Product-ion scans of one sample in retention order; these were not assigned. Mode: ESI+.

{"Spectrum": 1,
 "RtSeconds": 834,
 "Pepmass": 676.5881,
 "peakList": [[93.0711,7],[121.0914,6],[149.1326,6],[217.1225,6],[241.1787,6],[261.2184,6],[279.2390,7],[287.1045,6],[289.1794,9],[307.2660,28],[308.2569,9],[322.6804,7],[333.2749,7],[351.1702,6],[371.2799,8],[426.9806,6],[486.3995,6],[567.4704,8],[569.5046,6],[586.4966,11],[616.5488,14],[632.4042,8],[632.5273,9],[673.3799,7],[673.4373,8],[673.4745,16],[673.5341,100],[674.5463,52]]}

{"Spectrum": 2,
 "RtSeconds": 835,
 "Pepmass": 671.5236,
 "peakList": [[83.0507,3],[109.0732,3],[134.0249,3],[135.1082,5],[205.1428,3],[237.1909,4],[261.2430,3],[278.3214,3],[285.2422,4],[308.2595,3],[311.2975,3],[362.2475,3],[365.2757,6],[445.3889,3],[528.6193,4],[532.3229,3],[533.0113,3],[614.8581,4],[631.4630,9],[632.4729,5],[632.5379,3],[633.4944,6],[635.5729,4],[668.5197,9],[668.6324,3],[669.4266,8],[669.5098,53],[671.5243,100]]}

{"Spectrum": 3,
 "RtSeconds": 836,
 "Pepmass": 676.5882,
 "peakList": [[79.0552,6],[95.0828,6],[123.0797,5],[134.0550,6],[161.1347,5],[163.1375,6],[172.0370,6],[177.1352,8],[180.1121,6],[233.2266,7],[245.2230,10],[277.2174,6],[303.1879,5],[305.1101,5],[307.2764,11],[308.2725,7],[318.3035,6],[349.3081,7],[366.2450,6],[506.8886,9],[517.4183,5],[527.4467,7],[631.5230,13],[632.5359,9],[672.5292,10],[673.5333,74],[674.5413,15],[676.5811,100]]}

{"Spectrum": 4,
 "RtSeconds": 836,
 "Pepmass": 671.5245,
 "peakList": [[87.0564,3],[125.0954,2],[130.1668,2],[184.0738,2],[187.1471,2],[235.2363,2],[302.0879,2],[307.2386,2],[336.1047,2],[362.2344,4],[429.3793,3],[483.4400,3],[516.4375,3],[564.5289,3],[570.4530,2],[631.4744,5],[632.4632,7],[637.5154,2],[646.2979,4],[668.4733,4],[668.5128,4],[668.7683,2],[668.9985,3],[669.3527,2],[669.4279,9],[669.5082,20],[669.6392,3],[671.5220,100]]}

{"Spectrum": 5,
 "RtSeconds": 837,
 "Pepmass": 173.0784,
 "peakList": [[133.9225,7],[135.9228,8],[173.0782,100]]}

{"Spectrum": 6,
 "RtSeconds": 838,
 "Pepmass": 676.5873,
 "peakList": [[109.0835,4],[112.0051,4],[119.0875,4],[152.1088,4],[170.0154,4],[177.1672,6],[186.9650,4],[245.1793,4],[287.2275,4],[304.1900,4],[306.2477,4],[307.2613,27],[347.2614,4],[401.3778,4],[471.3958,5],[567.4936,4],[579.5049,4],[605.4443,6],[614.5277,4],[615.5358,13],[616.5358,7],[631.5284,7],[632.5677,4],[673.4559,7],[673.5353,61],[674.5395,22],[674.5805,9],[676.5854,100]]}

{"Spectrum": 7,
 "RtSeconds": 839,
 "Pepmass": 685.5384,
 "peakList": [[99.0566,2],[173.1363,3],[177.1344,3],[206.1289,2],[281.2086,3],[297.2432,2],[324.2197,3],[328.2323,3],[329.2455,2],[347.2386,3],[380.2120,3],[384.2844,2],[387.9401,2],[439.3062,2],[445.2291,3],[485.3871,3],[551.5007,2],[598.5398,3],[625.8743,2],[631.4586,3],[651.4419,2],[681.5404,4],[682.5399,7],[682.6167,3],[683.3110,2],[683.4796,6],[683.5433,7],[685.5355,100]]}

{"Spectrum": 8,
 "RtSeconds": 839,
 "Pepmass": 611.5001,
 "peakList": [[119.0848,3],[124.0875,5],[125.1333,5],[131.0910,4],[143.0887,6],[149.1240,4],[160.1253,4],[161.1351,4],[185.1264,3],[223.1323,3],[237.1466,3],[263.1413,4],[264.2714,4],[310.3085,4],[313.2646,4],[380.2971,5],[387.3077,4],[501.4722,3],[503.4415,5],[539.4968,4],[545.4932,4],[566.3938,4],[570.3899,4],[608.4802,8],[608.5331,8],[609.4140,7],[609.4919,100],[611.5049,96]]}

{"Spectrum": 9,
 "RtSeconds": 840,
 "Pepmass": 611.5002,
 "peakList": [[113.0980,4],[121.1000,3],[147.1167,2],[189.1541,3],[221.1985,3],[223.1355,9],[247.2444,2],[253.1741,2],[263.1589,5],[263.2363,3],[265.2750,2],[303.1994,3],[307.2701,3],[340.2761,3],[347.3040,3],[357.3135,3],[469.3565,3],[490.4195,2],[511.4212,2],[570.5231,4],[595.5000,3],[608.3796,3],[608.5160,4],[608.5632,3],[609.3513,3],[609.4120,4],[609.4838,67],[611.5048,100]]}

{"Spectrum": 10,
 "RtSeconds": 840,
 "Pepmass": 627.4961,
 "peakList": [[81.0714,3],[99.1155,3],[111.1140,3],[190.1713,2],[195.1102,2],[209.0155,2],[217.1460,3],[223.1317,3],[276.8520,4],[319.2562,3],[320.1673,3],[324.1989,4],[363.1862,2],[373.0756,2],[397.3587,3],[401.3259,5],[417.3668,3],[418.3984,4],[437.4610,3],[556.2850,3],[589.4465,5],[589.4664,5],[590.4681,5],[610.5218,3],[624.4894,3],[625.3828,8],[625.4769,9],[627.4955,100]]}

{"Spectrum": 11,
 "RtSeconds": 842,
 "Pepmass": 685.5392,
 "peakList": [[83.0865,2],[101.0699,4],[116.9941,2],[127.0395,1],[129.0576,4],[140.9844,1],[141.0898,1],[183.0668,1],[209.9644,1],[223.2069,2],[226.0808,3],[253.2583,1],[264.2656,2],[301.2730,2],[341.2166,1],[367.2806,2],[374.2485,2],[615.4632,2],[631.4704,4],[651.4728,1],[657.4792,2],[666.5643,1],[681.5479,2],[681.5773,2],[682.5413,17],[682.6030,4],[683.5431,14],[685.5376,100]]}

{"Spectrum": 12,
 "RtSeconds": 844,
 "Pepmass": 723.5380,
 "peakList": [[105.0714,1],[123.1190,1],[135.1194,1],[143.0848,1],[203.1800,1],[237.1669,1],[243.0800,3],[263.2542,1],[299.2621,1],[301.2607,1],[361.2419,2],[361.2741,8],[362.2733,3],[364.2582,1],[414.1918,1],[484.2892,1],[542.4769,1],[543.4704,1],[545.4542,1],[583.5112,3],[584.5118,2],[593.4670,1],[653.5101,3],[666.4745,1],[667.4934,1],[720.5709,2],[721.5173,1],[723.5387,100]]}

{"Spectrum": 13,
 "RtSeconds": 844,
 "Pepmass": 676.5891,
 "peakList": [[95.0893,7],[112.0958,5],[133.1006,5],[161.1300,6],[173.1259,5],[229.0420,5],[239.1883,5],[247.1651,6],[261.2178,6],[305.2498,6],[307.2619,17],[309.2908,7],[315.2108,5],[336.2751,5],[364.2647,6],[417.3579,7],[431.3904,5],[511.4393,5],[537.4869,6],[607.4799,6],[615.5471,8],[629.4235,5],[631.4228,7],[631.5298,11],[673.5377,74],[674.5428,44],[674.6081,5],[676.5841,100]]}

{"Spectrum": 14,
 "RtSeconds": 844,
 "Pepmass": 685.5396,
 "peakList": [[75.0407,2],[107.0717,2],[109.1055,2],[111.1224,3],[149.1360,2],[156.0412,2],[174.0301,2],[211.2397,2],[245.2309,2],[251.2371,2],[289.1429,2],[295.2550,3],[299.2519,6],[303.1947,2],[324.2082,2],[345.1349,2],[353.2696,2],[404.3208,2],[499.4348,3],[667.5583,3],[681.5606,3],[682.1292,2],[682.4863,3],[682.5452,13],[682.8499,2],[683.3091,3],[683.5409,22],[685.5401,100]]}

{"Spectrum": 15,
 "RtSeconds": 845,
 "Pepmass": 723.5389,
 "peakList": [[86.0982,3],[97.0642,2],[119.0879,3],[243.0831,4],[266.2888,2],[269.2286,2],[279.2715,3],[302.7200,1],[317.0214,1],[357.1676,1],[361.2727,12],[362.2839,4],[364.2672,3],[484.2837,2],[542.4920,3],[583.5090,4],[584.5047,2],[654.5150,2],[655.5219,1],[656.5496,2],[663.4970,2],[666.4840,2],[687.5795,1],[693.9733,2],[711.8073,1],[720.5688,2],[721.5427,4],[723.5406,100]]}

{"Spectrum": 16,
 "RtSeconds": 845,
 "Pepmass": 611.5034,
 "peakList": [[89.8645,3],[95.0884,3],[131.0866,5],[137.0573,3],[169.1207,3],[189.1740,3],[199.1536,5],[209.1910,6],[223.1311,4],[232.1794,3],[245.2181,5],[250.2606,3],[265.2532,5],[295.2411,4],[308.2227,3],[353.9352,3],[450.3953,3],[493.5073,4],[537.2273,4],[553.4549,3],[568.4672,3],[573.5267,3],[608.1163,3],[608.4645,4],[608.5306,5],[609.4877,47],[609.5916,3],[611.5002,100]]}

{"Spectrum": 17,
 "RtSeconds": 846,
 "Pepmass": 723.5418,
 "peakList": [[95.0879,4],[119.0830,3],[203.1824,3],[234.1774,3],[248.2210,3],[279.2780,3],[294.2152,3],[303.2404,3],[361.2710,33],[362.2781,8],[364.2649,9],[482.8374,3],[484.2657,4],[485.2881,3],[542.4888,3],[583.5084,9],[584.5098,6],[640.5184,3],[653.5361,4],[654.5270,5],[655.5106,4],[656.5152,3],[664.5071,3],[666.4814,10],[720.3798,3],[721.4631,4],[721.5585,6],[723.5386,100]]}

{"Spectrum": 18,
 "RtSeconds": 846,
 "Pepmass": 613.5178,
 "peakList": [[99.0805,2],[117.0712,2],[121.1067,2],[123.1176,2],[148.1251,3],[171.1194,2],[187.1478,2],[207.2129,2],[272.2115,2],[274.2517,2],[289.2162,2],[311.2995,2],[354.3181,2],[391.3204,2],[395.2669,2],[403.3604,2],[445.3965,2],[471.3678,4],[472.3807,3],[493.5096,2],[529.4666,2],[549.4915,2],[610.3388,2],[610.4977,11],[611.3529,2],[611.4281,2],[611.5057,79],[613.5129,100]]}

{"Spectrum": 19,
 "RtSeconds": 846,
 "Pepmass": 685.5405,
 "peakList": [[95.0850,3],[201.1506,3],[253.1006,2],[301.2217,2],[340.2379,2],[349.2258,2],[375.2453,2],[376.2431,2],[378.2478,2],[382.7846,3],[443.2893,3],[448.1675,4],[494.2523,2],[517.4921,2],[570.4435,3],[585.4985,4],[614.5120,3],[614.5699,3],[619.4713,4],[631.4781,2],[643.6163,2],[649.4711,2],[663.6592,2],[667.7859,6],[681.5543,2],[682.5454,28],[683.5360,12],[685.5370,100]]}

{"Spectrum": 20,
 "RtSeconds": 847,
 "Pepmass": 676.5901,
 "peakList": [[178.1712,4],[247.1730,4],[261.2244,4],[307.2616,24],[327.2287,4],[346.2448,4],[418.3683,5],[461.3444,4],[484.2471,4],[517.4095,4],[537.4850,10],[586.4673,4],[588.5145,4],[606.5494,4],[607.4601,10],[608.4702,5],[613.5132,10],[614.5187,7],[615.5312,13],[616.5326,8],[617.5230,4],[631.5331,13],[632.5341,11],[673.4338,5],[673.5383,86],[674.3955,5],[674.5403,29],[676.5869,100]]}

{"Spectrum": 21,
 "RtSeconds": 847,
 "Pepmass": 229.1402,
 "peakList": [[131.9741,7],[148.0953,11],[187.0925,10],[229.1430,100]]}

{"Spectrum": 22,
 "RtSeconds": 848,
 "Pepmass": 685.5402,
 "peakList": [[100.1180,2],[101.0717,4],[102.1313,2],[119.0883,2],[124.0915,2],[202.1720,2],[223.1320,2],[223.1761,2],[224.1339,2],[243.0705,2],[263.1658,4],[264.1765,2],[361.2665,3],[377.2334,2],[417.3875,2],[418.0273,2],[447.3846,3],[449.3863,2],[546.4908,2],[587.4627,2],[613.5149,2],[614.4716,2],[681.5045,2],[681.5419,4],[682.4532,3],[682.5586,21],[683.5139,8],[685.5380,100]]}

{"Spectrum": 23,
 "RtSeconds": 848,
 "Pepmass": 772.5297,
 "peakList": [[117.0946,7],[120.9674,8],[142.9462,8],[164.0063,19],[167.8362,8],[184.0726,7],[425.2478,8],[437.2011,8],[463.2197,9],[591.4257,10],[609.5389,7],[631.5059,13],[633.4860,8],[633.6542,7],[637.5162,25],[727.4218,9],[729.4835,29],[730.4733,13],[745.8387,8],[753.0045,9],[768.5207,16],[769.4873,34],[769.5746,21],[769.6088,30],[770.3196,9],[770.4769,11],[770.5135,12],[772.5356,100]]}

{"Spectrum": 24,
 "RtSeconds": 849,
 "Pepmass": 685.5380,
 "peakList": [[101.0699,2],[121.1007,2],[169.0420,2],[179.0061,3],[184.0693,3],[213.1622,2],[278.7381,2],[283.2590,2],[329.2451,3],[355.2697,2],[405.3011,2],[406.1978,3],[501.3610,2],[580.9427,3],[614.4912,4],[615.5047,3],[619.4540,3],[639.4384,2],[639.8697,3],[647.3093,2],[681.5443,4],[682.1265,2],[682.5447,26],[683.2982,5],[683.4374,2],[683.4911,5],[683.5518,13],[685.5390,100]]}

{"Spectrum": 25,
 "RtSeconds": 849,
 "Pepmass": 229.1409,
 "peakList": [[145.9547,5],[149.0702,5],[163.8827,3],[163.9659,20],[185.0837,7],[186.9862,8],[190.8986,3],[229.1413,100]]}

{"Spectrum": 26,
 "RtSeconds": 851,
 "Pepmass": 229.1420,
 "peakList": [[90.9796,19],[114.9465,9],[119.9759,27],[145.9606,9],[148.0850,8],[187.1214,11],[188.0954,10],[189.0973,5],[190.1017,7],[211.1245,11],[227.1167,11],[229.1411,100]]}

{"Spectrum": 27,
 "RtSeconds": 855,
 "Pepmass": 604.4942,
 "peakList": [[106.0672,7],[235.1659,2],[294.2106,3],[323.1985,4],[324.2749,3],[337.2738,2],[348.2519,3],[349.2496,2],[380.2818,2],[381.0386,3],[386.3347,2],[403.3235,2],[433.4074,2],[497.4546,3],[543.4471,3],[543.4843,3],[565.1736,4],[565.4574,3],[571.5175,3],[574.5121,3],[577.4978,4],[588.5247,3],[601.3886,4],[601.4410,3],[601.4894,8],[601.5607,3],[602.5001,8],[604.4937,100]]}

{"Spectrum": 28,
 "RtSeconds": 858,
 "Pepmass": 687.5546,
 "peakList": [[96.0181,3],[101.0695,6],[116.9911,2],[223.1296,2],[268.9242,3],[300.2843,4],[313.2082,2],[348.2651,2],[383.2566,4],[411.3660,3],[543.4628,3],[545.4089,4],[572.3418,2],[586.5402,2],[623.5294,2],[631.4667,2],[633.4716,2],[641.4421,2],[667.4105,2],[667.4565,6],[668.1125,5],[680.4150,2],[684.5141,7],[684.5846,6],[685.3030,3],[685.4496,10],[685.5419,32],[687.5556,100]]}

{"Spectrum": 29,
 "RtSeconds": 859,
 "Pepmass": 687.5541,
 "peakList": [[101.0510,2],[161.1458,2],[164.0101,2],[294.2313,2],[298.8760,2],[312.2704,2],[355.1216,2],[407.3179,2],[441.9762,2],[488.4223,2],[525.3532,2],[537.4077,2],[545.4136,2],[546.4133,2],[600.5439,2],[623.4351,2],[637.5140,3],[667.4634,5],[668.1168,2],[668.4585,2],[669.1202,2],[672.3968,2],[683.5114,2],[684.5475,5],[684.5885,7],[685.4105,2],[685.5375,19],[687.5565,100]]}

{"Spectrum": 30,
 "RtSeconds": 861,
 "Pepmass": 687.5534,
 "peakList": [[99.0818,2],[123.0425,2],[133.0861,2],[157.1180,2],[169.0412,2],[239.0267,3],[251.1271,2],[263.1527,2],[284.0547,2],[286.8540,2],[311.2578,2],[325.3304,2],[428.2298,2],[431.0714,2],[447.3799,2],[496.3314,2],[496.8329,3],[602.3992,2],[617.1157,3],[643.5162,2],[657.5502,3],[684.4547,2],[684.5344,5],[684.6135,3],[685.4661,3],[685.5364,25],[685.9005,2],[687.5543,100]]}

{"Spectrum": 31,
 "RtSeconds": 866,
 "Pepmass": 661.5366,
 "peakList": [[247.2247,3],[247.8304,3],[263.1617,9],[302.2151,3],[325.2126,5],[331.2291,3],[363.9165,3],[380.2585,3],[421.3633,13],[423.3715,4],[429.2841,3],[505.3374,4],[521.4204,3],[569.5620,3],[573.5114,4],[590.2648,3],[591.4603,4],[592.4026,3],[592.4765,3],[607.5042,3],[614.5612,3],[619.5193,4],[650.5497,3],[657.5307,8],[658.5477,76],[659.4468,5],[659.5543,19],[661.5389,100]]}

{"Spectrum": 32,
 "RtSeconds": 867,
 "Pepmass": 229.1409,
 "peakList": [[114.0957,8],[130.0860,5],[141.9808,7],[148.0677,3],[148.0898,7],[163.9665,8],[211.1237,7],[229.1396,100]]}

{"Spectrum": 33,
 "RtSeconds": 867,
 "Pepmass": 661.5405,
 "peakList": [[99.0741,2],[115.0734,2],[137.0701,2],[155.1053,2],[179.1808,2],[241.1761,2],[263.1607,11],[264.1715,8],[302.1883,2],[338.2750,2],[352.2374,2],[360.3061,2],[363.9179,2],[408.2250,2],[421.3561,6],[449.3674,2],[467.3070,4],[526.4612,2],[573.5178,2],[591.4658,9],[626.9120,2],[657.5472,9],[658.2210,3],[658.4816,4],[658.5456,63],[659.4260,2],[659.5494,25],[661.5395,100]]}

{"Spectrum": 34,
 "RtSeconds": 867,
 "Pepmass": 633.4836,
 "peakList": [[97.0737,2],[128.0661,2],[131.0944,3],[136.1194,2],[227.0953,2],[241.1135,4],[267.1358,9],[282.2752,2],[306.9356,2],[321.2434,3],[324.1987,4],[327.2148,2],[333.2897,2],[397.0734,2],[567.4879,2],[569.4972,3],[573.5742,2],[577.1942,2],[585.4307,2],[587.5103,2],[613.5204,2],[614.5197,2],[615.5383,2],[616.5492,3],[630.5143,15],[631.5259,29],[631.6271,2],[633.4855,100]]}

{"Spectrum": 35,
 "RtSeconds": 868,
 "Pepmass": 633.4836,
 "peakList": [[109.0964,3],[131.0079,6],[131.0835,3],[132.0208,2],[159.0355,2],[187.0747,1],[201.1442,2],[227.0990,4],[241.1167,3],[241.1734,2],[267.1314,8],[269.1480,4],[277.2101,2],[307.2610,2],[321.2362,4],[324.2038,2],[324.3342,2],[326.2130,6],[423.2258,2],[589.5179,2],[605.4700,1],[615.5484,2],[629.5053,2],[630.4448,3],[630.5197,12],[631.4373,4],[631.5258,24],[633.4828,100]]}

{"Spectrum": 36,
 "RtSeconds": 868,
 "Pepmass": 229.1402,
 "peakList": [[130.0875,9],[172.0979,10],[184.8852,10],[185.2111,5],[186.9858,9],[189.1114,8],[229.1410,100]]}

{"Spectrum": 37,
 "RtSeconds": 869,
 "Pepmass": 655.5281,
 "peakList": [[275.1588,2],[346.2544,2],[587.5032,1],[617.5519,2],[653.3848,2],[653.5123,60],[655.5259,100]]}

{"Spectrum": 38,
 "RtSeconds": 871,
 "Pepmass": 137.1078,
 "peakList": [[135.9276,9],[137.0737,17],[137.1073,100]]}

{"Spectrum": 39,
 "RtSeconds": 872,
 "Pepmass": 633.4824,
 "peakList": [[77.9718,2],[95.0866,1],[97.0664,2],[145.0237,2],[146.9855,2],[227.1014,3],[239.0747,1],[241.1163,6],[265.2539,2],[267.1328,7],[268.1359,3],[296.1671,2],[321.2336,2],[324.2033,5],[325.2073,3],[326.2124,2],[451.4194,2],[452.4208,2],[492.4174,1],[501.1347,2],[562.3796,2],[573.5121,4],[591.5406,2],[629.5240,2],[630.5184,10],[631.4622,7],[631.5271,24],[633.4838,100]]}

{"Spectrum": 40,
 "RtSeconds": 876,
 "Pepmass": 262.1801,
 "peakList": [[123.0375,5],[134.9992,6],[179.1107,6],[193.0025,3],[194.9974,5],[204.1029,4],[220.1680,4],[245.1488,6],[246.1613,3],[262.1779,100]]}

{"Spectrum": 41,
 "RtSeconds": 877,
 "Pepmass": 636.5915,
 "peakList": [[131.0074,3],[158.9627,4],[195.1363,4],[226.9538,11],[227.1063,5],[241.1245,7],[241.1814,8],[263.2324,3],[264.2445,3],[265.2527,6],[267.1291,7],[324.2059,6],[362.9261,8],[430.9102,7],[491.4387,3],[492.4435,2],[558.8443,2],[565.4624,3],[572.5095,3],[573.5255,8],[574.5274,4],[575.5413,2],[591.5261,4],[592.5440,6],[633.4838,100],[634.4852,39],[634.5720,4],[636.5916,19]]}

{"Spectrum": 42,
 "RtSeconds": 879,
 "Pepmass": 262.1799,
 "peakList": [[138.1054,4],[145.0658,4],[161.0962,5],[164.1154,4],[178.1407,7],[179.1082,3],[191.0834,5],[192.1108,3],[198.1326,3],[204.0843,2],[204.1109,4],[206.1093,6],[218.1824,3],[221.1993,3],[246.0998,4],[262.1783,100]]}

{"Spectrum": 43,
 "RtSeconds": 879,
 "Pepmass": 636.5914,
 "peakList": [[158.9642,31],[165.0142,5],[204.0853,5],[226.9509,57],[227.1040,7],[241.1804,24],[242.1797,5],[265.2511,5],[267.1342,5],[294.9400,10],[324.2043,13],[326.2180,8],[362.9276,38],[430.9106,47],[432.9305,5],[491.4521,6],[498.9031,15],[527.4832,13],[566.8902,12],[573.5222,22],[574.5218,7],[591.5356,14],[622.3265,5],[633.3867,7],[633.4826,100],[634.3920,7],[634.4831,23],[634.5895,9]]}

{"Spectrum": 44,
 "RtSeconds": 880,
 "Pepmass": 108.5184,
 "peakList": [[98.5119,63],[99.5063,100]]}

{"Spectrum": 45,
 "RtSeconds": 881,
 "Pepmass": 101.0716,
 "peakList": [[84.9970,2],[89.0027,15],[90.0022,3],[97.0078,2],[98.0091,9],[98.1022,2],[98.9959,3],[101.0714,100]]}

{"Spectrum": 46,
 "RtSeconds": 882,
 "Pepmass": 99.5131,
 "peakList": [[79.0011,13],[79.9986,4],[83.9982,3],[87.0056,5],[88.0059,77],[89.0023,9],[93.9449,5],[96.0111,4],[97.0107,100],[97.8627,5],[98.0090,24]]}

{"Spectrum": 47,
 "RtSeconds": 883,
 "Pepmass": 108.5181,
 "peakList": [[77.0022,4],[82.9985,14],[86.0075,28],[87.0049,89],[88.0023,6],[89.0043,7],[95.0129,6],[96.0101,87],[97.0102,28],[97.9535,4],[98.0144,100],[98.8792,4],[98.9531,7],[101.0177,8],[105.0170,8],[107.0167,13]]}

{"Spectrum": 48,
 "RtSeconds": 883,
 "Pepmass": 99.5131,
 "peakList": [[78.0009,7],[78.9996,8],[79.9986,4],[83.9951,9],[87.0089,23],[87.8716,4],[88.0062,71],[89.0024,18],[93.0050,3],[96.0101,36],[97.0106,100],[97.0778,4],[98.0066,44]]}

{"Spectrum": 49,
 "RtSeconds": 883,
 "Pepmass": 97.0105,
 "peakList": [[82.9529,7],[83.0063,10],[86.0057,13],[87.0048,100],[88.0048,6],[94.0124,12],[97.0123,14]]}

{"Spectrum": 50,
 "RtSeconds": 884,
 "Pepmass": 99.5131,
 "peakList": [[74.9374,3],[77.9966,2],[79.0004,12],[87.0053,65],[88.0056,45],[96.0098,30],[97.0102,100],[97.8588,3],[98.0073,21]]}

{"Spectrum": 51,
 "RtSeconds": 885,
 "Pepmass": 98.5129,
 "peakList": [[78.0001,3],[84.0004,5],[87.0050,100],[87.0291,3],[87.9906,7],[88.0050,20],[88.9878,3],[89.0027,7],[90.0122,5],[90.9476,7],[94.9779,4],[95.0127,11],[96.0106,45],[97.0104,71]]}

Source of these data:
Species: Mus musculus
Instrument: maXis
Preparation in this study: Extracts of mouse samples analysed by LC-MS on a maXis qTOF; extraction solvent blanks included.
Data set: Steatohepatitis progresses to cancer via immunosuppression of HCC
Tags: HCC, NAFLD, NASH
